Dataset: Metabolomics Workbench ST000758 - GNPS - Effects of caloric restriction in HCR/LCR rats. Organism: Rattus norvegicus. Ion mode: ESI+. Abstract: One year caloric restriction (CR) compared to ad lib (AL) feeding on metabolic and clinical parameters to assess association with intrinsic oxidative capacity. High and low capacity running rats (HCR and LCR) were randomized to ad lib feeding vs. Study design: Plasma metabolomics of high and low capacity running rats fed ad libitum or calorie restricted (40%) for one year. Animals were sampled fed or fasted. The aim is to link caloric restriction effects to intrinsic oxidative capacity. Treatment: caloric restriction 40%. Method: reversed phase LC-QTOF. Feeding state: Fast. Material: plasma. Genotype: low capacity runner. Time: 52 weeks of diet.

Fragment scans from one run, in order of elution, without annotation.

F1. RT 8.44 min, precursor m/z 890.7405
#MZ;Rel. Int. %
493.386;3
531.407;4
561.489;10
575.465;6
599.464;2
613.479;9
615.502;2
631.478;2
731.582;2
837.702;6
855.702;15
872.738;2
873.717;3
890.741;100

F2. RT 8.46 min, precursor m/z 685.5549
#MZ;Rel. Int. %
147.120;4
203.179;3
299.199;5
317.212;27
367.345;3
369.351;99
535.412;8
667.641;9
685.556;100

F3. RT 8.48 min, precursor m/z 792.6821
#MZ;Rel. Int. %
88.114;9
493.389;43
519.404;11
577.522;3
603.536;14
775.648;4
792.676;100

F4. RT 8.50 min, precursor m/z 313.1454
#MZ;Rel. Int. %
91.056;100
149.022;80
155.107;6
205.076;7
205.085;10
239.058;11
278.220;26
296.208;13
296.226;13

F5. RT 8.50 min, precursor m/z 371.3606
#MZ;Rel. Int. %
59.062;7
123.115;4
129.054;5
134.106;6
147.117;4
148.120;7
149.130;12
163.139;6
177.157;3
217.180;4
268.977;9
354.208;5
354.371;13
371.359;100

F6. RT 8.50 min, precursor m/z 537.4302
#MZ;Rel. Int. %
81.070;4
119.084;4
147.118;8
243.211;6
259.234;11
265.272;6
281.053;7
281.077;7
369.353;100
399.323;4
495.477;6
519.542;4
537.423;14

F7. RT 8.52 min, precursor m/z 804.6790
#MZ;Rel. Int. %
100.113;4
184.076;2
357.175;2
369.356;3
375.188;2
376.187;3
413.262;2
503.372;2
505.389;15
507.404;2
531.408;23
577.514;7
787.640;30
804.678;100

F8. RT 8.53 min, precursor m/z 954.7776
#MZ;Rel. Int. %
577.519;11
589.481;2
601.511;2
615.491;2
625.516;3
637.486;3
639.493;2
663.498;5
795.611;2
901.724;12
919.733;22
937.748;5
937.788;2
954.766;100

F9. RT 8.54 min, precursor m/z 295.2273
#MZ;Rel. Int. %
67.058;13
71.088;17
99.078;14
151.106;20
151.119;12
161.095;11
161.135;14
221.119;10
235.168;30
241.188;10
277.219;100
278.192;11
278.215;11
295.224;83

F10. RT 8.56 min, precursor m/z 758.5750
#MZ;Rel. Int. %
184.074;19
221.085;7
281.051;32
299.062;8
326.966;5
341.019;17
355.072;13
369.352;33
415.037;12
429.091;20
503.109;29
579.539;4
623.537;6
758.571;100

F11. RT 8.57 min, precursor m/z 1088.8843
#MZ;Rel. Int. %
295.228;13
369.352;93
645.565;3
663.570;20
681.581;6
698.608;100
1088.887;25

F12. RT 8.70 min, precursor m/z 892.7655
#MZ;Rel. Int. %
493.388;6
507.396;2
533.412;3
563.499;13
575.464;8
589.479;3
593.459;2
615.494;11
733.587;3
839.706;4
857.714;11
857.742;5
875.723;3
892.755;100

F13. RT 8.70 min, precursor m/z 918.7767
#MZ;Rel. Int. %
575.502;33
577.518;16
589.482;19
589.524;22
601.484;21
603.498;14
613.482;70
759.611;28
851.714;19
865.726;16
869.721;35
883.732;100
901.706;16
901.736;13

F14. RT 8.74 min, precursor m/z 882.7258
#MZ;Rel. Int. %
277.218;11
552.506;25
553.513;24
571.470;18
575.501;12
585.451;20
589.482;19
590.487;49
591.488;58
609.454;12
611.463;13
723.602;33
847.728;63
865.691;100

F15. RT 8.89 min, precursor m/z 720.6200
#MZ;Rel. Int. %
317.214;6
335.224;9
369.351;100
370.355;3
685.554;6
703.564;14

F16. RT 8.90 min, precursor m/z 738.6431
#MZ;Rel. Int. %
59.063;23
88.113;100
89.116;13
264.268;9
369.351;50
383.368;52
384.369;69
385.371;48
632.634;12
633.638;54
651.647;30
703.543;13
703.599;19
721.579;13

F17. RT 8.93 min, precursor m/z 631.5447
#MZ;Rel. Int. %
161.138;6
171.100;3
193.190;3
203.177;4
205.194;6
215.175;7
263.205;10
293.206;27
367.328;9
369.352;100
613.620;3
614.462;5
631.541;75

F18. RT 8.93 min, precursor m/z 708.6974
#MZ;Rel. Int. %
59.063;12
367.336;1
368.340;3
369.347;4
370.355;1
381.352;2
409.332;4
411.349;2
435.349;2
575.508;3
603.524;1
632.632;3
691.580;2
708.696;100

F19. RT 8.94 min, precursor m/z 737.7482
#MZ;Rel. Int. %
88.114;34
264.270;4
301.214;1
369.352;2
370.352;1
383.368;19
384.370;28
614.623;2
632.634;23
650.643;10
702.583;3
702.607;2
720.581;3
737.750;100

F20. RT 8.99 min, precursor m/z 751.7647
#MZ;Rel. Int. %
88.114;12
102.128;36
319.230;6
369.352;9
370.359;8
397.380;35
398.385;64
632.633;11
709.360;8
709.390;6
710.382;100
711.380;7
734.615;13
751.763;85

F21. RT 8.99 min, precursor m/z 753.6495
#MZ;Rel. Int. %
59.063;3
102.129;3
369.353;6
370.357;6
397.390;6
398.386;5
399.384;3
400.400;2
711.397;5
712.383;45
718.611;2
735.677;2
736.552;3
753.649;100

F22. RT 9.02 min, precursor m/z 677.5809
#MZ;Rel. Int. %
59.063;10
264.264;15
265.273;17
283.280;10
309.197;6
369.351;16
385.353;12
565.461;12
617.179;35
641.658;12
642.605;8
659.653;84
660.571;10
677.572;100

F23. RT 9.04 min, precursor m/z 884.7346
#MZ;Rel. Int. %
277.217;10
573.487;18
575.503;17
585.449;4
587.465;17
589.482;19
611.468;35
613.481;13
867.705;100
884.729;79

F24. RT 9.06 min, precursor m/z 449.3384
#MZ;Rel. Int. %
59.063;100
449.332;77

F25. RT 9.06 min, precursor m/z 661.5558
#MZ;Rel. Int. %
293.210;8
346.337;6
360.352;6
367.334;5
369.353;26
381.307;3
383.327;5
626.611;78
661.553;100

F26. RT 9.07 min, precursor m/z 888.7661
#MZ;Rel. Int. %
261.221;5
573.485;11
575.502;15
597.486;24
835.716;6
853.723;100
888.760;21

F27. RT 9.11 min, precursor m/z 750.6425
#MZ;Rel. Int. %
88.113;22
369.353;9
397.383;100
709.378;31
715.603;7
733.612;3

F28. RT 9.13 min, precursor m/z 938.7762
#MZ;Rel. Int. %
311.238;3
575.502;17
576.511;5
577.509;6
601.518;14
623.500;8
647.503;10
903.740;86
921.742;7
938.769;100

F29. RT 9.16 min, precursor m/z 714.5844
#MZ;Rel. Int. %
161.133;2
279.232;13
293.195;2
311.204;4
367.335;9
369.351;34
370.355;10
371.359;5
401.325;18
645.554;2
647.562;3
665.577;3
679.544;52
714.580;100

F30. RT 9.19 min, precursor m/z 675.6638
#MZ;Rel. Int. %
360.352;33
640.628;100
658.639;3
675.663;14
